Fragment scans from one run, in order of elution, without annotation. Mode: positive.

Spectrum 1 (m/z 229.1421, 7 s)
main peaks [> 10 %] at m/z 211.141; 147.069; 129.069; 193.124.
other peaks [≤ 10 %] at m/z 111.075; 83.078; 141.081; 197.074.

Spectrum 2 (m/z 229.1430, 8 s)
main peaks [> 10 %] at m/z 211.135; 147.083; 129.073; 193.121.
other peaks [≤ 10 %] at m/z 111.090; 197.065; 141.121; 88.118; 101.089.

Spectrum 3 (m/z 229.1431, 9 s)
main peaks [> 10 %] at m/z 211.107; 147.074; 129.075; 193.120.
other peaks [≤ 10 %] at m/z 111.084; 88.116; 83.097; 141.091; 197.084; 101.123.

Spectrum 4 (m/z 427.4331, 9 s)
main peaks [> 10 %] at m/z 339.783; 395.456; 396.190.
other peaks [≤ 10 %] at m/z 338.870.

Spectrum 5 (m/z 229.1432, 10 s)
main peaks [> 10 %] at m/z 211.136; 147.066; 129.080; 193.122.
other peaks [≤ 10 %] at m/z 111.097; 141.087; 197.093.

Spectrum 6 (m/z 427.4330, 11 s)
main peaks [> 10 %] at m/z 339.726; 396.140.
other peaks [≤ 10 %] at m/z 413.407.

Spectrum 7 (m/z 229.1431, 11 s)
main peaks [> 10 %] at m/z 211.143; 147.079; 129.086; 193.142.
other peaks [≤ 10 %] at m/z 111.099; 88.125; 141.106; 197.037; 101.127.

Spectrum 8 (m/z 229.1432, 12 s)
main peaks [> 10 %] at m/z 211.168; 147.098; 129.081; 193.140.
other peaks [≤ 10 %] at m/z 111.128; 141.129; 197.049.

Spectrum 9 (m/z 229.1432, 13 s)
main peaks [> 10 %] at m/z 211.119; 147.060; 129.053; 193.100.
other peaks [≤ 10 %] at m/z 111.063; 83.095; 141.098; 88.116; 197.055; 101.083.

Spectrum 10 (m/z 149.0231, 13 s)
main peaks [> 10 %] at m/z 120.990; 117.002; 131.003.
other peaks [≤ 10 %] at m/z 107.148; 119.053.

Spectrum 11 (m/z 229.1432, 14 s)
main peaks [> 10 %] at m/z 211.126; 147.057; 129.058; 193.100.
other peaks [≤ 10 %] at m/z 111.103; 141.101; 83.099; 88.118; 197.055; 101.105.

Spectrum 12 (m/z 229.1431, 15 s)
main peaks [> 10 %] at m/z 211.085; 147.045; 129.076; 193.078.
other peaks [≤ 10 %] at m/z 111.084; 88.113; 141.085; 83.108; 196.981; 101.098.

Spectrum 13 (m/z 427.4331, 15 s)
main peaks [> 10 %] at m/z 396.007; 395.261; 340.039; 413.385.
other peaks [≤ 10 %] at m/z 393.707; 271.224.

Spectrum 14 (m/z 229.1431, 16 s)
main peaks [> 10 %] at m/z 211.118; 147.042; 129.049; 193.087.
other peaks [≤ 10 %] at m/z 111.104; 141.109; 88.113; 83.106; 196.991; 101.125; 201.073.

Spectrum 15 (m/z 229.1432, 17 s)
main peaks [> 10 %] at m/z 211.130; 147.083; 129.066; 193.127.
other peaks [≤ 10 %] at m/z 141.118; 88.097; 197.016.

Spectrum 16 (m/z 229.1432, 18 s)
main peaks [> 10 %] at m/z 211.138; 147.098; 129.085; 193.133.
other peaks [≤ 10 %] at m/z 111.111; 141.128; 197.020.

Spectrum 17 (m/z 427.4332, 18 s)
main peaks [> 10 %] at m/z 395.705; 339.732.
other peaks [≤ 10 %] at m/z 413.379; 338.786.

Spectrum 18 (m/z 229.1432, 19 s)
main peaks [> 10 %] at m/z 211.119; 147.062; 129.072; 193.126.
other peaks [≤ 10 %] at m/z 111.078; 88.120; 141.124; 197.104; 101.103.

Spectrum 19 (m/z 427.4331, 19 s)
main peaks [> 10 %] at m/z 395.243; 395.996; 340.117; 413.408; 357.432.
other peaks [≤ 10 %] at m/z 271.220.

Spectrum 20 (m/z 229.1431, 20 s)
main peaks [> 10 %] at m/z 211.141; 147.081; 129.074; 193.119.
other peaks [≤ 10 %] at m/z 111.097; 83.113; 141.128; 197.037; 101.119.

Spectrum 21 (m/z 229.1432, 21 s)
main peaks [> 10 %] at m/z 211.165; 147.085; 129.096; 193.139.
other peaks [≤ 10 %] at m/z 111.116; 141.147; 197.054; 101.140.

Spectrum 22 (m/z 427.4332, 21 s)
main peaks [> 10 %] at m/z 395.711; 339.770; 413.435.
other peaks [≤ 10 %] at m/z 338.882.

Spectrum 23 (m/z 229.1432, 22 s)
main peaks [> 10 %] at m/z 211.127; 147.039; 129.064; 193.129.
other peaks [≤ 10 %] at m/z 111.090; 141.116; 83.112; 88.092; 197.097.

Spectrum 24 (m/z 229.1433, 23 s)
main peaks [> 10 %] at m/z 211.106; 147.062; 129.040; 193.107.
other peaks [≤ 10 %] at m/z 111.082; 141.101; 83.109; 196.960.

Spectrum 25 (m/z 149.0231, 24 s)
main peaks [> 10 %] at m/z 121.045; 131.065; 117.027.
other peaks [≤ 10 %] at m/z 107.132; 119.054; 93.122.

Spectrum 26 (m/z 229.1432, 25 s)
main peaks [> 10 %] at m/z 211.137; 147.083; 129.082; 193.117.
other peaks [≤ 10 %] at m/z 111.085; 141.129; 83.110; 197.151; 101.117; 201.111.

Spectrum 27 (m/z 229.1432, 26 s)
main peaks [> 10 %] at m/z 211.150; 147.095; 129.140; 193.144.
other peaks [≤ 10 %] at m/z 111.137; 141.135; 197.082.

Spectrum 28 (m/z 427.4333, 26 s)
main peaks [> 10 %] at m/z 339.750; 396.004; 395.393; 413.438.
other peaks [≤ 10 %] at m/z 338.770.

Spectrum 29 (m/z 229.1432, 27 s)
main peaks [> 10 %] at m/z 211.156; 147.083; 129.114; 193.118.
other peaks [≤ 10 %] at m/z 111.101; 141.104; 197.026; 184.935.

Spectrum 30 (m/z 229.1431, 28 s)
main peaks [> 10 %] at m/z 211.124; 147.046; 129.074; 193.132.
other peaks [≤ 10 %] at m/z 111.095; 88.100; 197.165; 141.097.

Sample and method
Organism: Homo sapiens
MS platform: LTQ Orbitrap Velos (Thermo Scientific)
Sample: material: maternal plasma
Data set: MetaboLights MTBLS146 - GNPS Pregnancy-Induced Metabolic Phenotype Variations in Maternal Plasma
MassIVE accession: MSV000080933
